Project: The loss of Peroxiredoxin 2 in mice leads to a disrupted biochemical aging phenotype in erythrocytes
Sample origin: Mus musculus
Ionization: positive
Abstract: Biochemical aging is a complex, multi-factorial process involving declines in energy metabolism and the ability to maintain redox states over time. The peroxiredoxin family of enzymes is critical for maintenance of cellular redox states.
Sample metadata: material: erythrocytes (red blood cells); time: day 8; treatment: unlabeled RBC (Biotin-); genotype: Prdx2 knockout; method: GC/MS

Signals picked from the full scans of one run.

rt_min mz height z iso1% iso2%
4.47 180.2 1.4e5 1 15 -
4.47 132.0 1.2e5 - - -
4.47 218.2 1.1e5 - - -
4.47 186.8 1.1e5 - - -
4.47 84.1 1.1e5 - - -
4.47 80.9 8.9e4 - - -
4.47 150.2 8.8e4 - - -
4.47 119.2 8.2e4 - - -
4.47 61.1 7.8e4 - - -
4.47 152.1 7.7e4 - - -
4.47 86.1 2.2e5 - - -
4.47 151.1 1.4e5 - - -
4.47 55.0 1.3e5 - - -
4.47 221.2 9.0e4 - - -
4.47 115.1 8.2e4 - - -
4.48 318.2 3.0e5 1 16 11
4.48 209.1 1.0e5 - - -
4.48 318.9 8.9e4 - - -
4.48 225.1 4.1e5 1 19 22
4.49 280.9 1.3e5 - - -
4.50 169.3 7.1e4 - - -
4.52 146.2 1.0e5 - - -
4.53 195.1 8.0e4 1 13 -
4.53 119.7 1.4e5 - - -
4.56 191.3 1.1e5 - - -
4.57 206.6 1.8e5 - - -
4.57 133.1 9.0e4 - - -
4.58 129.0 7.1e4 - - -
4.59 78.0 9.0e4 - - -
4.59 68.2 8.3e4 - - -
4.60 84.1 8.4e4 - - -
4.61 52.1 9.9e4 - - -
4.61 146.1 3.0e5 - - -
4.61 218.1 1.6e5 - - -
4.61 145.0 1.4e5 - - -
4.61 85.1 1.0e5 - - -
4.61 66.1 2.8e5 - - -
4.61 131.1 1.6e5 - - -
4.61 59.1 1.4e5 - - -
4.61 126.0 1.3e5 1 17 -
4.61 189.5 8.0e4 - - -
4.61 87.1 7.8e4 - - -
4.61 67.7 7.2e4 - - -
4.62 189.1 9.7e4 - - -
4.62 143.3 9.2e4 - - -
4.62 103.0 8.7e4 - - -
4.62 97.1 8.1e4 - - -
4.62 96.2 7.9e4 - - -
4.62 125.3 7.5e4 - - -
4.63 209.2 1.2e5 - - -
4.63 169.6 9.0e4 - - -
4.64 206.4 9.8e4 - - -
4.64 71.2 8.9e4 - - -
4.65 133.0 1.5e5 1 14 22
4.66 70.1 3.7e5 - - -
4.66 163.2 1.7e5 - - -
4.66 278.2 7.9e4 - - -
4.66 119.1 7.0e4 - - -
4.66 190.0 1.2e5 - - -
4.67 190.1 1.2e5 - - -
4.67 130.9 9.0e4 - - -
4.68 281.1 1.5e5 - - -
4.69 142.0 1.4e5 - - -
4.69 202.6 1.2e5 - - -
4.69 60.1 8.6e4 - - -
4.69 100.1 8.1e4 - - -
4.70 59.1 3.2e5 - - -
4.70 203.3 3.2e5 - - -
4.70 101.1 2.6e5 - - -
4.70 116.1 1.5e5 - - -
4.70 204.2 1.1e5 - - -
4.70 61.0 9.4e4 - - -
4.70 117.6 8.8e4 - - -
4.73 106.6 8.3e4 - - -
4.73 95.5 1.4e5 - - -
4.74 254.4 3.1e5 - - -
4.74 201.0 2.1e5 - - -
4.75 124.5 2.0e5 - - -
4.75 204.9 8.7e4 - - -
4.75 268.2 3.5e5 - - -
4.75 168.4 3.2e5 - - -
4.75 192.2 2.7e5 - - -
4.75 250.4 1.1e5 - - -
4.76 102.1 3.5e5 - - -
4.76 141.2 3.4e5 - - -
4.76 253.1 3.1e5 - - -
4.76 184.1 3.1e5 - - -
4.76 142.0 2.5e5 - - -
4.76 181.1 2.5e5 - - -
4.76 123.3 2.0e5 - - -
4.76 94.0 1.9e5 - - -
4.76 160.0 1.5e5 - - -
4.76 266.1 1.4e5 - - -
4.76 251.5 8.8e4 - - -
4.76 138.9 8.4e4 - - -
4.76 177.0 8.0e4 - - -
4.76 152.0 7.7e4 - - -
4.76 210.2 4.1e5 1 15 7
4.76 80.1 4.0e5 - - -
4.76 110.1 3.9e5 - - -
